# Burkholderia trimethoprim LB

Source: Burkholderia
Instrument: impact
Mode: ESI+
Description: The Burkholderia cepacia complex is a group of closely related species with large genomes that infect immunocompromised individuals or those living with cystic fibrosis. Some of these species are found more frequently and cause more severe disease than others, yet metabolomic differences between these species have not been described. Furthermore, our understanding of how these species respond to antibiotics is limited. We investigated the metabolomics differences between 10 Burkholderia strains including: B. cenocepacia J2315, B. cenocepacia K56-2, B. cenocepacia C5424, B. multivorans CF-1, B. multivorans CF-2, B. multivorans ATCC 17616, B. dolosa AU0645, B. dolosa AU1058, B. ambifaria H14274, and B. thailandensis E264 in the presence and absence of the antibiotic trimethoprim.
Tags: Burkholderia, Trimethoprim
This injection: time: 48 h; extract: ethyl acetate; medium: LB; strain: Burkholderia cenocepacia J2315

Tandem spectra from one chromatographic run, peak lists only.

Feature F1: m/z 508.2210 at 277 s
386.664 1
386.162 3
301.087 1
283.075 2
268.114 4
267.111 100
265.106 2
264.103 35
245.128 2

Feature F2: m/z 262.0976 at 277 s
262.098 100
217.077 22
199.062 24
169.058 24
160.052 26
151.048 15
138.056 22
129.052 19
120.081 31
120.048 14
91.054 25
70.064 24

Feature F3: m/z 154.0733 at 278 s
154.074 100
152.058 5
137.071 6
70.064 28

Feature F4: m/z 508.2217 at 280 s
386.667 1
386.163 3
301.087 1
283.077 2
268.116 3
267.111 100
265.105 2
264.103 34
245.129 3

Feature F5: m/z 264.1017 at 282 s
264.103 21
248.096 11
231.071 4
183.051 5
182.050 100
167.027 4
165.023 8
160.053 3
134.046 24

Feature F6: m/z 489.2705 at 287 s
489.272 22
374.209 5
263.141 5
245.131 11
235.146 4
233.130 8
230.160 7
229.156 100
211.145 5
183.151 5
136.076 31
120.081 3
116.070 6
86.096 4
70.064 37

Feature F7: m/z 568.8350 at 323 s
568.835 37
469.252 2
468.247 10
339.204 8
329.183 4
243.136 2
231.117 13
230.114 100
228.172 4
227.123 3
226.119 19
213.087 9
198.124 4
197.129 2
186.125 2
133.060 3
129.102 7
115.086 3
102.055 1
86.095 3
84.080 2
72.079 3
70.064 17

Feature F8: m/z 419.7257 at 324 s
365.219 14
337.223 7
252.135 7
245.130 14
240.170 6
231.117 9
230.114 100
218.136 3
217.134 21
213.088 11
183.150 13
156.084 4
155.082 27
133.061 4
127.087 5
120.080 3
86.096 3
71.067 4
70.064 60

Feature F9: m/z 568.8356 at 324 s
568.837 28
553.336 1
469.250 3
468.245 11
440.252 1
356.219 1
340.206 2
339.202 9
329.182 4
243.136 3
242.150 1
232.119 1
231.116 10
230.114 100
228.171 4
227.122 2
226.119 19
213.087 10
200.177 1
198.124 3
183.149 2
133.061 5
129.102 7
115.087 2
86.096 5
84.080 3
72.080 3
70.064 20

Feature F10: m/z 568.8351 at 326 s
568.836 28
553.336 1
469.249 2
468.246 10
371.194 1
356.223 2
340.205 2
339.203 8
329.182 3
311.208 1
243.135 3
242.153 1
231.117 12
230.114 100
228.170 4
227.121 2
226.119 21
214.090 1
213.087 10
198.125 4
197.130 1
133.061 6
129.103 7
115.086 2
86.096 5
84.080 4
72.079 4
70.064 20

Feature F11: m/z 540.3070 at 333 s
540.307 9
537.305 3
531.301 3
426.744 6
417.740 4
409.245 5
391.235 4
325.187 3
316.187 7
308.198 8
230.115 4
229.139 3
228.134 28
216.143 12
215.139 100
211.145 7
201.141 6
200.140 56
195.114 5
183.150 4
183.113 9
167.119 3
155.118 10
141.102 7
126.091 3
86.096 20
74.060 3
70.064 22

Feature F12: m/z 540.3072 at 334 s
540.308 11
531.804 4
531.303 6
427.243 3
426.745 5
417.741 5
409.245 6
391.233 3
325.186 3
316.188 8
308.197 10
230.116 3
229.140 3
228.134 28
217.143 3
216.143 12
215.140 100
211.145 4
201.143 5
200.140 49
195.113 6
183.150 4
183.114 9
155.118 8
141.102 4
126.092 3
86.096 15
70.064 23

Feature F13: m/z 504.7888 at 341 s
504.790 5
468.247 5
438.275 2
371.193 2
339.205 7
329.182 3
325.188 4
243.136 2
231.118 10
230.114 100
227.120 2
226.120 18
214.156 2
213.088 11
198.125 3
197.129 5
169.134 4
133.062 4
115.087 4
101.071 5
86.096 4
84.044 1
72.080 6
70.064 27

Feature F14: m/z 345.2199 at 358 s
317.120 3
299.985 3
299.107 3
252.154 4
251.151 35
230.158 8
229.155 52
224.159 5
223.155 29
217.150 2
211.144 2
206.130 3
183.149 4
179.137 3
178.134 24
177.055 3
166.061 3
138.066 4
116.070 4
111.075 6
110.071 100
95.060 2
86.095 11
83.060 2
71.067 3
70.064 59

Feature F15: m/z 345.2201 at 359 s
330.193 2
299.981 2
299.105 2
252.154 3
251.151 34
234.124 1
230.158 8
229.155 50
224.160 5
223.156 34
217.150 3
206.129 4
183.149 4
179.137 3
178.134 25
177.055 3
166.061 2
145.027 1
138.066 4
116.071 4
111.074 6
110.071 100
107.059 1
93.044 2
86.096 9
83.060 3
71.067 2
70.064 55

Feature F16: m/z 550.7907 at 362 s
550.791 11
365.218 8
337.225 21
263.140 11
252.137 9
245.131 11
235.145 13
231.116 13
230.114 100
217.135 12
213.087 10
211.144 5
183.150 18
155.083 17
136.075 20
133.062 6
72.080 6
70.064 39

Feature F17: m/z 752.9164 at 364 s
752.920 51
654.363 24
653.360 56
453.247 17
340.163 25
316.189 11
226.119 20
216.142 13
215.139 100
101.070 5
70.064 13

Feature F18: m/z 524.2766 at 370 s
524.276 25
426.711 3
426.214 10
425.710 51
425.209 100
245.115 6
200.148 5
199.145 33
172.153 6
171.149 34
98.060 4
72.080 25
70.064 33

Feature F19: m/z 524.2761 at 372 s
524.277 23
508.241 4
426.714 2
426.213 16
425.711 46
425.209 100
395.153 2
376.684 2
245.118 5
217.135 2
200.149 3
199.145 32
195.112 1
172.152 3
171.149 33
143.153 1
126.054 1
120.081 1
98.060 2
72.079 19
71.067 2
70.064 28

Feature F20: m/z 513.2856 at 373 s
513.286 3
472.291 3
455.266 7
427.271 5
414.720 9
414.219 17
358.213 5
343.185 3
342.182 15
246.118 12
245.114 100
227.102 3
217.134 10
209.093 4
200.147 3
199.145 20
195.114 5
172.152 3
171.150 24
167.118 3
148.060 3
126.055 5
120.080 13
101.071 4
86.096 4
84.044 7
72.080 13
70.064 25

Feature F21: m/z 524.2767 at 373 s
524.277 21
508.248 3
426.716 3
426.212 13
425.711 48
425.210 100
245.116 4
217.135 2
200.146 3
199.145 27
172.154 3
171.150 32
98.059 2
72.080 18
70.064 27

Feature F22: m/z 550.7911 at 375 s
550.792 8
507.258 5
497.273 2
420.226 3
419.728 6
399.202 4
365.219 7
338.229 3
337.224 15
263.140 11
252.135 10
245.129 8
240.171 3
235.145 13
231.117 11
230.114 100
229.156 7
217.134 11
213.087 8
211.146 6
183.150 14
155.082 12
136.076 16
133.061 5
120.080 2
86.096 3
72.080 3
70.064 29

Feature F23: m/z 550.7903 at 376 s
550.792 7
507.261 4
420.229 3
419.726 6
399.203 2
365.219 6
338.227 2
337.224 13
263.141 13
252.135 8
245.129 9
240.171 5
235.145 14
231.117 11
230.115 100
229.156 8
218.138 2
217.134 11
213.088 10
211.145 6
183.150 15
155.082 15
137.078 2
136.076 18
133.061 5
86.096 4
72.080 3
70.064 34

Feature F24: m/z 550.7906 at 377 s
550.793 8
507.258 3
420.229 4
419.727 6
399.204 2
365.219 7
360.193 3
338.228 3
337.224 13
263.140 11
252.135 8
245.130 8
240.172 5
235.145 11
231.117 12
230.114 100
229.156 10
217.134 9
213.089 9
211.145 6
183.150 16
155.082 15
136.076 18
133.061 6
116.070 3
86.096 3
72.080 3
70.064 33

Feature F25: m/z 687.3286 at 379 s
687.331 64
679.324 5
619.274 5
534.221 9
441.256 7
440.253 23
309.145 6
288.118 11
230.159 15
229.155 100
217.082 22
212.103 13
189.086 4
185.093 4
167.082 5
86.096 3
70.064 18

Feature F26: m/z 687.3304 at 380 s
687.331 67
678.822 5
535.219 3
534.221 9
441.255 7
440.251 24
343.199 3
309.145 4
288.120 9
230.159 10
229.156 100
217.083 21
212.104 18
195.078 4
189.088 4
185.095 4
183.150 5
167.083 8
157.098 2
120.081 3
70.064 20

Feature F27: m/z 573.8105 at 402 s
573.812 76
494.221 2
476.249 4
475.748 19
475.245 59
474.744 100
426.723 2
426.218 8
425.712 1
425.210 3
376.686 3
366.165 2
344.181 3
296.200 2
245.130 3
218.136 2
217.134 6
200.147 4
199.145 34
172.153 4
171.150 39
167.118 2
126.055 4
120.080 2
98.060 2
72.080 18
71.067 2
70.064 44

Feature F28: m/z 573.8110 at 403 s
573.811 70
476.247 3
475.746 12
475.245 53
474.743 100
426.722 3
426.218 6
344.184 4
245.129 3
227.102 2
217.134 8
200.145 4
199.144 29
172.153 5
171.149 43
126.054 5
120.081 3
98.060 4
72.080 30
71.066 3
70.064 56

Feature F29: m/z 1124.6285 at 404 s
1124.632 100
928.506 5
927.500 19
926.496 37
782.462 5
781.458 13
654.399 2
653.401 4
584.325 7
583.324 20
472.239 4
455.266 8
454.231 2
344.182 10
342.183 8
314.189 2
296.195 2
70.064 2

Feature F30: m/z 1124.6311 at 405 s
1124.631 100
927.496 18
926.493 36
782.455 7
781.459 10
584.326 6
583.326 14
472.243 4
455.265 7
344.183 8
342.182 7
199.143 4

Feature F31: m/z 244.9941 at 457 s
244.995 17
230.965 7
229.970 5
228.969 54
226.180 20
215.941 14
214.947 11
213.946 100
208.170 6
196.998 9
195.990 6
185.950 11
181.973 7
164.016 4
154.072 6
152.014 4
120.081 9
100.075 3
98.059 4
70.064 4

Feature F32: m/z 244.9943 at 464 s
244.996 17
229.972 4
228.969 31
226.180 6
213.946 6
197.985 10
196.993 17
195.989 100
194.981 17
167.993 9
166.986 13
164.016 2
154.073 3
120.081 11
98.060 3

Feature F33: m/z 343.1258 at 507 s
343.128 12
328.109 3
310.099 5
300.114 4
283.106 25
282.103 100
281.096 6
255.093 7

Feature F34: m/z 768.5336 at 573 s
583.361 3
582.859 4
404.239 2
399.245 2
398.241 100
395.737 2
395.233 5
394.287 4
393.286 16
378.266 1
377.262 10
376.259 44

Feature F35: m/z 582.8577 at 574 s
582.857 65
405.243 8
404.740 21
404.239 48
396.736 5
396.237 13
395.735 55
395.233 100
376.259 4

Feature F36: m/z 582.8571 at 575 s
582.857 67
405.243 10
404.741 24
404.239 54
396.236 13
395.734 45
395.233 100
376.260 5

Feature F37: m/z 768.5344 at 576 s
582.859 1
399.246 2
398.242 100
395.234 2
394.290 4
393.288 16
377.265 11
376.260 47

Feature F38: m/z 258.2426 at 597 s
258.244 27
213.241 15
212.238 100
83.086 3

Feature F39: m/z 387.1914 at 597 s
387.194 54
332.135 12
331.132 69
275.069 8
231.079 6
227.049 6
176.021 5
175.016 100
147.117 6
119.049 17
101.060 4
83.048 7
71.048 4

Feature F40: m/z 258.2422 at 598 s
258.244 25
213.241 13
212.238 100
83.085 4

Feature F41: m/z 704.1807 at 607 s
415.212 3
291.977 13
290.983 15
289.980 100
274.955 2
242.985 1
135.081 2
119.085 5

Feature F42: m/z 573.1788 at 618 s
573.181 51
495.132 9
455.103 13
377.054 17
120.089 10
119.085 100
91.053 29
83.048 5

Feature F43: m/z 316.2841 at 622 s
316.285 89
257.267 18
256.264 100
74.059 3

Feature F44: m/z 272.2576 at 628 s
272.259 33
227.257 17
226.254 100
97.101 3
83.085 4
69.069 2

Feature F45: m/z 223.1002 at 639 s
223.100 100

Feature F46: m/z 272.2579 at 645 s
272.259 29
227.257 17
226.254 100
150.055 1
97.101 2
83.085 4
69.069 2

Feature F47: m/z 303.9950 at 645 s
303.996 100
288.973 7
273.949 19
257.991 4
256.998 8
255.992 30
254.984 25
253.976 8
241.975 6
240.969 6
239.960 6
224.020 10
222.005 20
220.998 7
207.990 4
194.008 4

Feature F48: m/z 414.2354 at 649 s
414.236 100
397.228 4
396.227 19
329.172 6
135.081 3
119.085 46
107.085 2

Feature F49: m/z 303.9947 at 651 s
303.996 100
288.973 5
273.949 5
258.996 5
258.003 7
257.000 54
255.993 10
243.972 4
242.979 5
241.977 46
240.969 9
239.962 2
226.952 3
225.013 3
224.018 8
223.013 30
213.983 3
212.016 3
211.012 15
210.004 8
208.996 7
207.988 8
196.996 2
195.989 2
194.981 2
181.000 1
179.994 4
164.017 1

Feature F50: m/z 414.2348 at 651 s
414.236 97
396.228 18
135.081 9
120.088 5
119.085 100
107.085 5
91.054 3

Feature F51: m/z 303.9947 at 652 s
303.996 100
288.973 5
273.949 4
258.997 5
258.003 6
257.000 55
255.993 10
243.972 4
242.979 6
241.977 46
240.969 9
239.960 3
226.953 3
225.011 2
224.018 7
223.013 29
213.982 3
212.017 2
211.012 14
210.005 9
208.997 7
207.989 8
196.997 2
195.989 2
194.982 2
182.008 2
179.994 5
177.026 2
